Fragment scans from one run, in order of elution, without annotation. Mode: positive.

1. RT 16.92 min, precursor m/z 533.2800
WEAK at m/z 489.185; 490.151; 505.272.
MEDIUM at m/z 177.166; 249.089; 267.073; 405.182; 451.017; 469.101; 487.246; 497.217; 516.068.
STRONG at m/z 515.056.

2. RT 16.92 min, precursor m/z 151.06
MEDIUM at m/z 108.971; 109.879; 123.013; 133.161.
STRONG at m/z 104.902; 106.903.

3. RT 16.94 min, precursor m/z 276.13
WEAK at m/z 137.907.
MEDIUM at m/z 205.260; 216.083; 217.942; 220.100; 230.024; 234.175; 244.125; 248.131; 259.143; 261.260.
STRONG at m/z 258.093.

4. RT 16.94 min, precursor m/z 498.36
MEDIUM at m/z 289.215; 346.712; 347.328; 371.329; 393.365; 405.207; 416.312; 416.955; 418.277; 424.139; 435.093; 437.217; 439.337; 444.173; 452.218; 454.452; 455.441; 462.166.
STRONG at m/z 453.209; 463.018; 480.152; 481.052.

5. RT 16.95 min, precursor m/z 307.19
WEAK at m/z 245.023.
MEDIUM at m/z 134.042; 180.081; 231.067; 243.066; 247.247; 249.104; 262.090; 263.052; 271.021; 279.152; 288.229; 290.183.
STRONG at m/z 261.057; 289.061.

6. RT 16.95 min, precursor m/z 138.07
WEAK at m/z 57.042.
MEDIUM at m/z 69.032; 93.982; 94.979; 108.936.
STRONG at m/z 96.035; 110.095; 120.069.

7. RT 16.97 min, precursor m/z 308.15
WEAK at m/z 139.066; 247.109; 261.067; 264.192; 273.178.
MEDIUM at m/z 113.987; 173.113; 222.157; 242.185; 243.091; 262.153; 263.145; 266.114; 272.159; 280.113; 291.054.
STRONG at m/z 204.101; 218.106; 232.095; 289.170; 290.094.

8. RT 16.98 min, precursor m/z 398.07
WEAK at m/z 320.202.
MEDIUM at m/z 138.109; 148.088; 162.115; 175.935; 190.244; 191.166; 200.196; 202.204; 252.885; 311.080; 319.198; 335.088; 352.269; 353.224; 355.077; 356.166; 362.088.
STRONG at m/z 252.069; 379.070; 380.018; 380.977.

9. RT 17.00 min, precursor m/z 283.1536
WEAK at m/z 135.032; 153.076; 177.083; 238.969; 264.231.
MEDIUM at m/z 125.080; 134.057; 209.154; 211.009; 219.066; 237.011; 241.081; 247.178; 255.141.
STRONG at m/z 205.076; 223.006; 265.112.

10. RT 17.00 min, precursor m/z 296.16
WEAK at m/z 251.124.
MEDIUM at m/z 250.071; 277.245; 278.104; 279.086.
STRONG at m/z 221.058; 222.064.

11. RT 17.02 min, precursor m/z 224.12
WEAK at m/z 150.972.
MEDIUM at m/z 172.040; 173.123; 178.053.
STRONG at m/z 162.937; 164.008; 176.992; 205.051; 206.087.

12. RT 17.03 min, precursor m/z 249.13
WEAK at m/z 199.206.
MEDIUM at m/z 173.170; 189.060; 190.979; 203.065; 219.085; 221.025.
STRONG at m/z 177.026; 192.967; 200.059; 205.019; 231.107.

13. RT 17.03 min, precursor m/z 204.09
MEDIUM at m/z 138.111; 144.098; 158.075; 160.037; 161.983; 176.001.
STRONG at m/z 125.961; 167.971; 186.012.

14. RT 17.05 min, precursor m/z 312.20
WEAK at m/z 208.233; 221.961; 224.157; 225.247; 249.195; 280.135; 299.068.
MEDIUM at m/z 252.180; 252.920; 266.208; 267.922; 270.265; 271.051; 276.140; 276.885; 284.241.
STRONG at m/z 267.100; 294.133; 295.017.

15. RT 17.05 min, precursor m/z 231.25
WEAK at m/z 159.018.
MEDIUM at m/z 161.056; 170.987; 174.991; 185.052; 189.099; 195.179; 203.175.
STRONG at m/z 213.112.

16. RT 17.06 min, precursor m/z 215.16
MEDIUM at m/z 173.142; 179.088; 187.101.
STRONG at m/z 120.961; 197.017.

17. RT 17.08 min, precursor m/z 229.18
WEAK at m/z 173.104.
MEDIUM at m/z 175.087; 201.099.
STRONG at m/z 193.112; 211.065.

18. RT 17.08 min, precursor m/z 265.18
WEAK at m/z 201.127; 247.800.
MEDIUM at m/z 219.087; 223.041; 229.070; 237.124.
STRONG at m/z 205.127; 247.088.

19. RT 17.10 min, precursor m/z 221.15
WEAK at m/z 133.127; 149.184; 159.115.
MEDIUM at m/z 94.009; 123.016; 136.968; 151.044; 161.182; 163.162; 177.105; 178.148; 179.119; 204.029.
STRONG at m/z 165.112; 175.108; 193.061; 203.011.

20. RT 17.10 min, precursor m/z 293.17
WEAK at m/z 242.132.
MEDIUM at m/z 193.203; 203.081; 205.231; 215.037; 219.159; 221.075; 229.201; 232.119; 233.153; 235.231; 249.024; 251.188; 257.069; 265.051.
STRONG at m/z 247.040; 275.060.

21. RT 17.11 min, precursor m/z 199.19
MEDIUM at m/z 69.022; 71.933; 83.921; 94.935; 97.036; 97.919; 106.963; 110.934; 112.004; 115.034; 129.100; 135.040; 139.020; 142.065; 143.086; 153.098; 157.969; 163.075; 181.957.
STRONG at m/z 157.160; 171.060; 180.966.

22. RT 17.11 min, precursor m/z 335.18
WEAK at m/z 281.088; 307.122.
MEDIUM at m/z 207.075; 271.100; 276.891; 289.128; 299.145.
STRONG at m/z 220.854; 317.114.

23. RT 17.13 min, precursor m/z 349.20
WEAK at m/z 321.060.
MEDIUM at m/z 285.177; 289.131; 303.141; 313.198; 332.052.
STRONG at m/z 331.097.

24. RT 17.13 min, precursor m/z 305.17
WEAK at m/z 227.091; 241.099; 277.273; 286.171.
MEDIUM at m/z 245.051; 247.120; 259.005; 263.057; 269.070; 288.168.
STRONG at m/z 286.985.

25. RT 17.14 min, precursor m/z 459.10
WEAK at m/z 397.326.
MEDIUM at m/z 171.150; 249.128; 251.216; 267.063; 277.240; 295.119; 296.130; 313.150; 314.079; 331.117; 395.029; 399.257; 401.192; 413.166; 414.120; 415.174; 422.424; 442.211.
STRONG at m/z 423.110; 440.247; 441.180.

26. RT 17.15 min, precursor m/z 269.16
WEAK at m/z 211.079.
MEDIUM at m/z 199.110; 213.164; 223.116; 233.135.
STRONG at m/z 201.131; 251.055.

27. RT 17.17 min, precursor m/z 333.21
WEAK at m/z 255.063; 271.138; 289.196.
MEDIUM at m/z 269.070; 273.035; 286.995; 297.149.
STRONG at m/z 315.117.

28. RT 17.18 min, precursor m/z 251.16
WEAK at m/z 175.079; 207.123; 223.007.
MEDIUM at m/z 189.210; 191.142; 205.082; 209.080; 215.127.
STRONG at m/z 193.098; 233.057.

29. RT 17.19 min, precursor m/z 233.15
WEAK at m/z 203.199.
MEDIUM at m/z 123.074; 149.028; 158.976; 161.053; 177.071; 189.146; 197.122.
STRONG at m/z 173.177; 175.067; 187.111; 191.037; 205.103; 215.100.

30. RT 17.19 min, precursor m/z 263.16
WEAK at m/z 175.157.
MEDIUM at m/z 193.096; 203.021; 217.065; 219.044; 220.984; 227.083; 235.122.
STRONG at m/z 245.103.

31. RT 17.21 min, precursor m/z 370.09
MEDIUM at m/z 186.966; 201.099; 215.129; 225.132; 227.169; 243.091; 244.257; 288.220; 290.297; 307.062; 309.297; 315.074; 323.295; 324.172; 325.199; 333.123; 334.129.
STRONG at m/z 138.947; 229.067; 351.128; 352.219; 352.928.

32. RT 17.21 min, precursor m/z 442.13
WEAK at m/z 361.233; 362.319; 380.374; 387.165; 398.298.
MEDIUM at m/z 302.342; 378.069; 381.218; 382.121; 395.040; 396.086; 399.052; 405.115; 406.137; 407.206.
STRONG at m/z 379.038; 396.892; 423.202; 424.200; 425.138.

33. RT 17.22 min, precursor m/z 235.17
WEAK at m/z 159.067; 163.083; 191.140.
MEDIUM at m/z 160.965; 175.039; 177.041; 189.131; 193.050; 199.189; 207.108.
STRONG at m/z 179.048; 217.020.

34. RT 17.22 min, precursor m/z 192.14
WEAK at m/z 163.997.
MEDIUM at m/z 174.131.
STRONG at m/z 118.960.

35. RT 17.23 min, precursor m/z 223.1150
WEAK at m/z 151.022.
MEDIUM at m/z 172.130.
STRONG at m/z 163.067; 177.058; 205.009.

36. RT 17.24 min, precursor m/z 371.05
WEAK at m/z 309.180.
MEDIUM at m/z 140.013; 201.178; 215.122; 225.055; 226.225; 227.097; 288.307; 307.068; 311.193; 324.129; 326.165; 327.144; 334.276; 335.142.
STRONG at m/z 187.090; 229.144; 243.071; 244.078; 325.007; 352.146; 353.053.

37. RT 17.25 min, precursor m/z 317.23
WEAK at m/z 228.975; 261.144; 273.086; 285.064.
MEDIUM at m/z 239.290; 243.078; 257.095; 271.149; 281.226.
STRONG at m/z 299.053.

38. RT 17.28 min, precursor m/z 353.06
WEAK at m/z 207.159; 293.204; 309.174; 321.172; 325.228.
MEDIUM at m/z 233.152; 253.099; 273.175; 307.124; 308.155; 317.114; 334.159; 336.043.
STRONG at m/z 335.085.

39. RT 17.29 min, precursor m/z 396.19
WEAK at m/z 176.843.
MEDIUM at m/z 134.886; 378.123.
STRONG at m/z 354.084.

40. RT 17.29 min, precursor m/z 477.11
WEAK at m/z 349.173.
MEDIUM at m/z 331.192; 413.152; 431.095; 441.170.
STRONG at m/z 458.238; 459.062.

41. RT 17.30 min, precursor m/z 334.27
WEAK at m/z 252.168; 280.194; 289.063; 306.249.
MEDIUM at m/z 288.055; 299.124; 317.106.
STRONG at m/z 270.122; 298.082; 316.106.

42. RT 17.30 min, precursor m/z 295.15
WEAK at m/z 237.029; 266.996.
MEDIUM at m/z 235.067; 249.084; 259.041.
STRONG at m/z 221.092; 277.145.

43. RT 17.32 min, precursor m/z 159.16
WEAK at m/z 56.917; 116.963.
MEDIUM at m/z 116.027.
STRONG at m/z 102.020; 102.968.

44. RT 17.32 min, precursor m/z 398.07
WEAK at m/z 139.112.
MEDIUM at m/z 134.884; 136.873; 252.003; 352.175; 352.984; 354.032; 362.213; 362.753; 379.142; 381.021.
STRONG at m/z 355.062; 356.070; 380.065.

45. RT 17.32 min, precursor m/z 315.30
MEDIUM at m/z 269.134; 279.111.
STRONG at m/z 158.100; 297.074.

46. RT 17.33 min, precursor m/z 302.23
MEDIUM at m/z 256.110; 266.978.
STRONG at m/z 284.109; 285.122.

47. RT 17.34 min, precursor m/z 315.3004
WEAK at m/z 280.047; 288.258.
MEDIUM at m/z 270.221; 271.203; 299.127.
STRONG at m/z 158.094; 159.064; 298.069.

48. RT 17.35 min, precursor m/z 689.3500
WEAK at m/z 396.175; 435.308; 527.438.
MEDIUM at m/z 317.212; 371.334; 391.175; 471.360; 532.241; 561.335; 562.041; 591.458; 606.096; 626.835; 639.372; 643.258; 645.402; 652.504; 654.407; 655.563; 672.243.
STRONG at m/z 653.222; 671.285.

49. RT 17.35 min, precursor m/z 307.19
WEAK at m/z 243.129; 279.171.
MEDIUM at m/z 215.046; 233.065; 247.151; 271.058.
STRONG at m/z 261.046; 289.121.

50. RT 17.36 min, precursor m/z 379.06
WEAK at m/z 148.021; 223.093; 335.693.
MEDIUM at m/z 147.059; 201.122; 203.159; 233.161; 235.127; 275.057; 301.070; 315.060; 319.054; 333.091; 334.151; 343.103; 346.313; 346.935; 351.110.
STRONG at m/z 246.111; 251.118; 360.200; 361.041.

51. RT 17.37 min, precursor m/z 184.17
WEAK at m/z 110.060.
MEDIUM at m/z 69.882; 124.037; 128.021; 141.972.
STRONG at m/z 112.030; 166.113.

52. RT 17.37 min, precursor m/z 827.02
MEDIUM at m/z 333.319; 441.138; 543.094; 558.998; 625.463; 641.973; 646.271; 676.990; 736.203; 761.533; 764.495; 773.330; 780.485; 781.290; 782.847; 783.491; 788.614; 796.165; 809.510.
STRONG at m/z 790.461; 808.166; 808.974.

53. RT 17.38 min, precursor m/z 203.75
MEDIUM at m/z 76.985; 118.988; 133.156; 138.030; 143.874; 148.128; 162.081; 171.089; 173.994; 176.114; 187.151; 188.005.
STRONG at m/z 121.974; 125.901; 146.995; 157.086; 158.086; 161.098; 167.985; 175.202; 185.108; 185.959.

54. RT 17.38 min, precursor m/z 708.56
MEDIUM at m/z 388.399; 403.046; 457.362; 476.238; 551.029; 580.308; 583.353; 589.262; 605.995; 609.110; 636.395; 637.021; 655.001; 665.283; 672.263; 673.987; 676.146; 677.276; 689.615; 699.485.
STRONG at m/z 690.219; 691.242.

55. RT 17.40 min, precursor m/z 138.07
MEDIUM at m/z 69.022; 80.998; 81.950; 94.009; 105.973; 126.001.
STRONG at m/z 95.885; 96.994; 110.117; 119.991; 121.078.

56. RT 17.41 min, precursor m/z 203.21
WEAK at m/z 94.894; 172.866.
MEDIUM at m/z 97.042; 111.039; 119.044; 120.970; 129.010; 132.919; 135.101; 139.087; 143.055; 145.066; 158.077; 158.985; 160.134; 174.099; 188.085.
STRONG at m/z 147.063; 157.012; 161.001; 175.014; 185.057.

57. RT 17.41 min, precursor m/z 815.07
MEDIUM at m/z 328.371; 515.093; 574.272; 583.397; 585.408; 610.885; 671.355; 724.479; 734.100; 751.169; 752.137; 758.920; 760.225; 771.571; 778.304.
STRONG at m/z 736.924; 753.024; 769.143; 779.295; 796.129; 796.909; 797.587.

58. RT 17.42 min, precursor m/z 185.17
WEAK at m/z 109.996; 124.969.
MEDIUM at m/z 69.911; 110.938; 127.954; 129.001; 143.068.
STRONG at m/z 111.969; 113.040; 167.107.

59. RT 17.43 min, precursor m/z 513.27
WEAK at m/z 469.251.
MEDIUM at m/z 205.031; 296.090; 385.220; 386.265; 441.223; 449.170; 477.178; 496.202.
STRONG at m/z 241.061; 295.130; 495.143.

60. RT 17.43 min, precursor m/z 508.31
MEDIUM at m/z 445.063; 490.159.
STRONG at m/z 473.111; 491.086.

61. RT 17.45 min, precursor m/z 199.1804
WEAK at m/z 70.103; 78.911; 106.901; 128.915.
MEDIUM at m/z 80.918; 83.073; 84.864; 94.994; 96.993; 99.942; 110.948; 122.124; 143.166; 152.986; 157.038; 157.984; 163.022; 169.021; 182.111; 184.135.
STRONG at m/z 170.985; 180.973.

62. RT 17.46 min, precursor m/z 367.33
MEDIUM at m/z 307.078; 321.140; 331.137; 350.055.
STRONG at m/z 184.165; 349.030.

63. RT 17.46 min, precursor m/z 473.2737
WEAK at m/z 275.264; 281.221; 383.024.
MEDIUM at m/z 182.979; 327.116; 345.046; 409.241; 427.170; 437.206; 454.187; 456.061.
STRONG at m/z 201.088; 255.075; 273.090; 401.081; 455.153.

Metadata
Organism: Spheciospongia vesparium
MS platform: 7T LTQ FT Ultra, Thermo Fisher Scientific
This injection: setting: near-shore hard bottom reef; treatment: exhalent seawater; material: seawater dissolved organic matter extract; method: reverse phase LC, positive ESI, FT-ICR
Data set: MetaboLights MTBLS281 - GNPS Sponge exhalent seawater contains a unique chemical profile of dissolved organic matter
Tags: Coral reef sea water
